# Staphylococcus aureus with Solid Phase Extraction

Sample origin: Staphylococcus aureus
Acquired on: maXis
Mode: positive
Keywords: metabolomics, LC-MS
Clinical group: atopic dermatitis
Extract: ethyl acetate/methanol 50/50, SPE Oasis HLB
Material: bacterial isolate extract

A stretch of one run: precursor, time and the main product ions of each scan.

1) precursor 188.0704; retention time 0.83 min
(74.953 7) (118.065 5) (120.849 3) (144.078 13) (145.087 7) (146.057 7) (188.072 100)

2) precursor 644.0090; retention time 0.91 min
(256.135 18) (288.147 3) (320.134 5) (320.168 5) (327.903 5) (435.143 5) (488.258 10) (528.725 3) (644.016 100)

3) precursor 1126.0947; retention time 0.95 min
(159.094 4) (188.070 21) (189.075 8) (205.097 100) (206.109 3) (206.152 4) (209.126 4) (249.079 3) (267.993 5) (276.974 4) (429.011 2) (453.944 3) (486.923 3) (611.097 2) (645.841 3) (769.698 4) (776.292 3) (781.662 2) (789.964 5) (922.016 29) (923.007 6) (944.033 3) (964.278 4) (968.750 3) (1005.973 3) (1022.927 3) (1070.749 3)

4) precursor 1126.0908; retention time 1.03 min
(132.150 3) (164.896 2) (170.061 6) (188.071 24) (188.129 2) (189.079 12) (205.065 10) (205.097 100) (206.098 7) (206.896 5) (207.105 6) (209.088 4) (248.913 4) (250.107 8) (368.083 2) (449.939 4) (551.808 5) (677.929 6) (769.964 3) (784.442 2) (786.872 2) (789.981 9) (922.007 41) (923.006 11) (924.020 2) (943.998 9) (944.992 4) (1036.430 3) (1042.295 3)

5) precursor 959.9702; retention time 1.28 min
(151.148 7) (227.071 21) (261.053 16) (321.935 14) (358.179 6) (370.022 18) (374.057 24) (374.912 12) (396.925 4) (430.466 6) (451.950 18) (473.336 6) (479.479 7) (480.314 6) (489.899 15) (503.112 15) (511.860 17) (592.094 14) (607.828 15) (649.451 12) (658.920 23) (659.986 16) (669.277 11) (711.983 10) (712.807 16) (713.964 13) (714.980 11) (790.013 19) (826.008 14) (879.822 6) (903.009 8) (931.508 6) (957.910 13) (957.957 32) (958.002 21) (959.964 100)

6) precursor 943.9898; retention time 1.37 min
(188.076 3) (226.007 2) (227.926 4) (249.056 10) (279.039 5) (334.041 2) (361.959 4) (365.340 2) (447.492 2) (455.504 1) (469.124 3) (470.483 5) (509.912 4) (564.993 3) (578.426 2) (621.920 5) (712.935 2) (717.651 2) (767.172 2) (769.199 3) (778.365 2) (878.871 3) (882.305 4) (902.997 6) (928.723 3) (943.996 100)

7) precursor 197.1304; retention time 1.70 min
(115.998 18) (120.077 41) (180.099 17) (180.211 6) (197.132 100)

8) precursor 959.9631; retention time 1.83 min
(197.127 17) (272.934 28) (315.309 5) (406.143 15) (434.363 7) (450.058 7) (498.402 24) (516.156 25) (536.888 12) (547.228 7) (571.590 12) (598.049 15) (641.135 20) (643.081 7) (657.953 9) (694.421 7) (709.850 25) (718.379 4) (844.001 16) (902.963 9) (941.911 5) (957.866 18) (957.992 56) (959.960 100)

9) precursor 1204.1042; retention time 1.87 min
(202.106 3) (282.159 12) (283.107 100) (283.179 3) (284.108 18) (379.287 10) (587.072 3) (607.068 7) (669.994 8) (681.069 5) (737.466 3) (903.746 9) (906.832 7) (943.663 7) (943.893 19) (943.995 95) (945.009 42) (945.953 5) (948.011 3) (994.297 8) (1005.968 4) (1074.707 3)

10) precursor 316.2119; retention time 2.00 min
(110.070 18) (173.127 14) (216.128 22) (220.097 5) (235.125 22) (285.065 16) (297.057 12) (310.808 30) (316.215 100)

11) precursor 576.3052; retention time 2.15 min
(93.046 8) (98.061 9) (101.076 9) (110.077 10) (155.098 15) (183.152 7) (208.108 9) (213.116 9) (217.116 62) (226.115 9) (235.120 48) (236.142 8) (249.103 30) (266.124 49) (267.124 14) (270.094 8) (300.142 18) (303.166 9) (314.172 100) (315.156 9) (315.176 14) (318.138 9) (328.142 9) (337.130 11) (339.223 8) (363.185 21) (365.194 12) (391.178 14) (405.723 8) (474.202 8) (500.236 15) (566.231 8) (570.796 8) (573.299 19) (574.302 10) (576.297 26)

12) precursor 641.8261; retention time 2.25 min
(191.088 10) (196.089 8) (207.126 12) (209.142 15) (217.120 37) (221.109 13) (229.157 8) (233.036 10) (241.073 11) (251.081 9) (252.077 9) (252.146 9) (254.083 12) (256.079 11) (266.121 11) (269.108 20) (270.109 10) (276.104 13) (314.173 100) (315.190 14) (316.174 9) (319.152 11) (357.663 18) (363.177 23) (380.165 20) (380.201 11) (397.161 20) (399.159 9) (413.255 15) (413.293 12) (420.071 10) (434.154 10) (474.204 12) (524.310 9) (549.273 11) (603.282 23)

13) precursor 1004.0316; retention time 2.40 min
(83.023 17) (211.040 6) (244.131 7) (303.010 15) (359.849 9) (364.107 9) (380.158 8) (382.707 6) (395.143 7) (412.204 5) (413.997 5) (462.808 6) (474.900 14) (476.780 5) (477.015 11) (498.015 18) (595.282 7) (617.292 6) (630.336 6) (631.334 12) (638.305 5) (682.301 6) (690.656 20) (740.113 5) (758.374 5) (789.711 7) (843.092 5) (882.416 5) (892.866 5) (922.036 8) (927.908 8) (943.991 100) (944.079 7) (944.156 14) (945.003 29) (970.934 5)

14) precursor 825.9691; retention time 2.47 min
(100.083 13) (136.079 9) (199.088 7) (207.107 7) (227.923 10) (245.895 9) (247.873 10) (252.102 8) (252.166 7) (259.068 9) (282.989 7) (317.898 8) (321.933 8) (333.908 7) (337.915 13) (347.947 7) (375.880 8) (388.079 7) (408.112 16) (425.176 7) (433.938 8) (517.115 11) (545.177 8) (560.099 7) (581.945 7) (583.955 7) (599.979 9) (602.988 8) (615.242 7) (627.258 10) (664.986 7) (675.999 9) (695.958 7) (713.972 9) (779.461 8) (825.967 100)

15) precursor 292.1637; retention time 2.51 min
(82.024 29) (101.997 8) (207.159 41) (222.152 8) (233.124 100) (234.129 35) (235.295 8) (251.133 12) (255.302 5) (263.131 22) (274.020 21) (280.988 8)

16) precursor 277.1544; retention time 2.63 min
(131.090 10) (136.082 16) (204.080 11) (204.211 4) (209.775 4) (235.108 12) (249.164 22) (254.059 10) (258.177 10) (277.155 100)

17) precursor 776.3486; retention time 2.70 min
(136.069 15) (181.063 19) (197.134 24) (203.070 11) (203.102 100) (204.104 16) (207.118 16) (225.114 14) (225.142 16) (226.095 15) (252.145 16) (294.138 19) (300.151 11) (301.178 20) (304.153 14) (340.152 58) (366.179 28) (383.194 69) (393.186 14) (405.212 21) (411.186 71) (455.272 14) (478.231 11) (489.149 12) (514.926 12) (546.253 11) (574.257 66) (575.244 32) (576.122 16) (576.258 21) (628.270 15) (644.016 11) (758.312 13) (767.304 15) (768.331 14) (776.355 72)

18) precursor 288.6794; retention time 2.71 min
(110.068 60) (116.069 100) (117.072 48) (135.002 20) (178.121 19) (179.117 7) (221.010 21) (223.153 79) (224.164 21) (242.842 5) (245.027 8) (251.149 39) (252.156 7) (256.304 21) (266.073 16)

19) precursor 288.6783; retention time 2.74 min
(86.096 12) (87.094 3) (110.072 50) (111.068 4) (116.049 3) (116.072 100) (164.118 3) (166.095 3) (178.135 15) (183.150 3) (206.131 3) (223.125 3) (223.156 29) (224.139 3) (224.162 5) (229.100 4) (229.156 7) (247.091 3) (251.119 5) (251.151 58) (252.130 4) (252.155 10) (266.913 3) (267.885 3)

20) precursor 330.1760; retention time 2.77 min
(125.127 8) (152.083 20) (171.113 45) (205.074 25) (217.128 100) (228.106 25) (228.208 9) (245.111 63) (268.107 24) (268.184 7) (270.184 27) (277.300 10) (279.153 7) (290.086 24) (301.083 49) (302.091 31) (307.043 15) (319.094 67) (328.211 20)

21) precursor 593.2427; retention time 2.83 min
(203.069 5) (215.129 6) (227.117 6) (237.087 9) (239.103 6) (258.112 8) (258.140 8) (259.095 8) (267.122 11) (268.129 7) (283.036 5) (285.142 6) (289.890 5) (313.172 5) (314.177 5) (315.215 7) (316.081 7) (339.106 10) (350.063 5) (351.321 5) (366.171 8) (383.190 5) (404.144 6) (407.681 12) (415.179 8) (436.165 5) (453.193 8) (456.178 6) (461.191 7) (480.290 5) (505.278 9) (509.082 5) (556.205 5) (573.294 5) (591.315 14) (593.246 100)

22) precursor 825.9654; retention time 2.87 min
(193.160 8) (227.094 8) (228.910 10) (230.117 8) (245.892 15) (247.898 7) (274.928 6) (284.898 12) (333.909 8) (334.199 8) (347.691 11) (355.920 8) (358.900 6) (359.906 8) (359.947 9) (362.894 9) (374.139 8) (433.142 7) (433.169 7) (450.915 10) (469.903 8) (473.228 8) (500.223 6) (535.208 8) (541.312 9) (543.947 8) (581.921 8) (582.929 7) (583.935 8) (672.389 7) (693.945 23) (693.987 8) (695.960 6) (821.998 9) (823.264 10) (825.962 100)

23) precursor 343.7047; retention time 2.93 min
(156.086 2) (157.109 2) (169.106 6) (183.150 4) (197.102 3) (214.130 19) (217.130 3) (229.155 100) (230.159 18) (231.158 4) (278.152 3) (311.181 4) (343.704 3)

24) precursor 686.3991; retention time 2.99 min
(169.107 5) (171.110 4) (176.086 5) (185.124 4) (197.105 8) (205.121 10) (229.152 8) (235.122 4) (248.119 6) (252.131 6) (265.127 5) (266.123 5) (269.105 7) (276.102 6) (277.182 5) (278.147 6) (285.146 4) (295.171 6) (301.140 4) (323.182 4) (331.167 6) (346.153 6) (363.187 4) (396.229 10) (397.160 4) (401.840 4) (413.222 6) (428.205 17) (447.144 4) (558.296 4) (573.317 8) (608.785 4) (670.374 6) (678.355 5) (684.353 6) (686.399 100)

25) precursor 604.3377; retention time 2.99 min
(147.078 9) (173.131 7) (183.155 3) (184.116 3) (198.128 5) (201.120 3) (211.145 4) (215.113 3) (226.084 3) (226.119 8) (227.118 3) (230.116 6) (231.095 3) (248.124 20) (249.131 6) (258.108 3) (308.199 4) (312.165 7) (340.157 22) (341.162 5) (357.188 6) (364.226 3) (391.241 3) (425.252 6) (427.234 2) (440.253 2) (453.242 11) (454.249 3) (458.269 6) (488.309 2) (533.515 2) (537.292 5) (550.299 3) (555.313 100) (556.319 19) (557.308 4)

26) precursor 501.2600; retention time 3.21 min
(136.078 2) (183.149 6) (213.088 7) (230.114 100) (231.118 15) (232.122 2) (233.128 3) (245.130 2) (252.134 2) (261.121 3) (301.192 2) (337.222 4) (365.218 4) (408.188 3)

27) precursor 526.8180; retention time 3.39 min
(116.052 8) (169.135 11) (171.110 8) (171.160 6) (183.143 7) (185.101 10) (195.147 9) (199.145 8) (200.969 7) (201.132 8) (229.156 100) (230.125 8) (230.154 21) (240.170 7) (254.150 7) (263.059 8) (284.177 7) (295.192 12) (311.194 9) (325.236 8) (352.184 8) (353.147 10) (355.148 7) (368.219 9) (376.227 9) (379.121 8) (383.211 7) (393.229 12) (410.241 7) (413.233 10) (417.925 8) (452.271 8) (495.302 8) (523.341 15) (525.301 8) (526.816 21)

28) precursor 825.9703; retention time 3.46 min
(183.153 20) (208.071 12) (225.891 13) (228.130 15) (229.917 11) (230.103 13) (264.847 13) (266.894 11) (279.149 11) (284.895 13) (301.898 13) (304.143 15) (317.152 14) (321.932 11) (323.130 11) (323.173 11) (332.164 15) (337.895 11) (348.132 12) (357.868 11) (416.713 16) (421.210 12) (431.224 11) (454.893 11) (459.271 14) (467.926 17) (581.925 11) (623.795 13) (692.291 17) (693.960 20) (741.221 12) (766.049 11) (800.263 11) (822.002 14) (822.531 12) (825.965 100)

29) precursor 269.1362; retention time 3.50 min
(115.050 22) (133.104 10) (230.151 14) (238.139 19) (253.074 9) (269.134 100)

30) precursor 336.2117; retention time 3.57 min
(86.099 82) (97.097 22) (119.133 7) (120.084 100) (132.102 82) (167.116 21) (171.121 19) (171.151 94) (172.130 22) (177.159 15) (199.143 44) (212.140 19) (217.136 14) (219.137 23) (233.170 19) (273.123 18) (277.266 18) (279.189 17) (283.112 16) (294.189 20) (295.110 7) (295.184 25) (296.204 13) (297.176 15) (301.194 20) (304.124 23) (310.168 8) (314.193 15) (314.363 7) (326.754 7) (332.375 8)

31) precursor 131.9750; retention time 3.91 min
(83.049 47) (95.083 87) (96.094 100) (111.116 16) (113.153 22)

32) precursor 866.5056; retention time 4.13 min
(180.106 2) (183.122 2) (200.138 4) (217.136 3) (245.125 6) (279.175 4) (294.183 3) (296.199 3) (308.192 4) (340.170 6) (342.180 9) (343.179 2) (360.191 3) (376.223 14) (409.171 2) (409.240 5) (427.277 3) (473.277 100) (474.277 21) (475.281 8) (505.076 2) (511.285 3) (523.332 2) (537.289 4) (538.321 3) (554.337 3) (572.349 9) (573.343 4) (638.355 4) (737.415 3) (835.480 3) (864.855 2)

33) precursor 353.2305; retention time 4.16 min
(77.038 3) (155.113 4) (170.175 3) (177.901 3) (230.132 12) (233.097 9) (309.163 8) (312.114 10) (313.180 9) (351.156 12) (351.246 9) (353.233 100)

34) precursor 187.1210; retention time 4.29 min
(105.010 5) (146.962 10) (163.118 11) (178.039 14) (181.021 17) (187.123 100)

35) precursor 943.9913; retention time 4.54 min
(138.902 3) (283.109 5) (285.106 7) (294.730 3) (321.274 3) (408.200 5) (441.164 8) (532.881 10) (582.709 2) (591.674 4) (656.297 5) (663.062 7) (663.381 3) (664.377 2) (672.324 2) (689.317 8) (792.012 5) (806.783 3) (832.907 4) (924.030 6) (942.319 5) (943.988 100)

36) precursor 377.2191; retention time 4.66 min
(80.918 21) (167.027 11) (189.017 10) (238.920 8) (286.069 7) (294.692 4) (295.207 8) (331.203 7) (331.836 13) (354.669 4) (377.219 100)

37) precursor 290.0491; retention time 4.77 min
(113.042 34) (165.095 26) (213.075 41) (242.258 41) (243.243 42) (272.034 80) (274.027 26) (290.053 100)

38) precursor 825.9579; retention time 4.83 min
(157.148 2) (175.984 10) (210.938 5) (229.926 10) (243.892 8) (245.852 8) (245.890 12) (247.895 6) (262.929 7) (306.859 6) (321.920 8) (339.890 7) (359.896 4) (362.810 4) (387.185 2) (398.226 8) (423.981 7) (469.922 7) (471.906 9) (514.332 2) (514.782 4) (545.957 7) (561.938 7) (581.924 4) (582.904 6) (639.542 2) (652.457 3) (683.192 8) (688.024 5) (693.984 6) (710.390 7) (726.817 3) (822.043 3) (823.034 5) (824.123 2) (825.965 100)

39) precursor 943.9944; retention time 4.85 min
(251.018 3) (288.158 7) (299.102 12) (323.097 10) (329.171 9) (389.175 6) (447.095 7) (467.495 4) (513.108 5) (519.285 4) (539.346 9) (612.834 3) (617.003 9) (638.367 7) (657.062 3) (677.987 4) (787.082 7) (804.352 10) (821.356 5) (830.863 4) (878.879 6) (883.039 4) (892.364 6) (929.216 3) (943.989 100)

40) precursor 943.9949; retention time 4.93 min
(98.920 11) (198.026 5) (247.944 7) (262.078 3) (298.854 3) (299.168 3) (386.797 6) (494.023 8) (518.391 3) (531.637 3) (535.505 3) (543.302 5) (554.331 7) (559.214 3) (578.993 3) (633.430 7) (678.000 3) (805.023 3) (883.459 4) (884.998 7) (929.212 3) (941.443 4) (943.992 100)
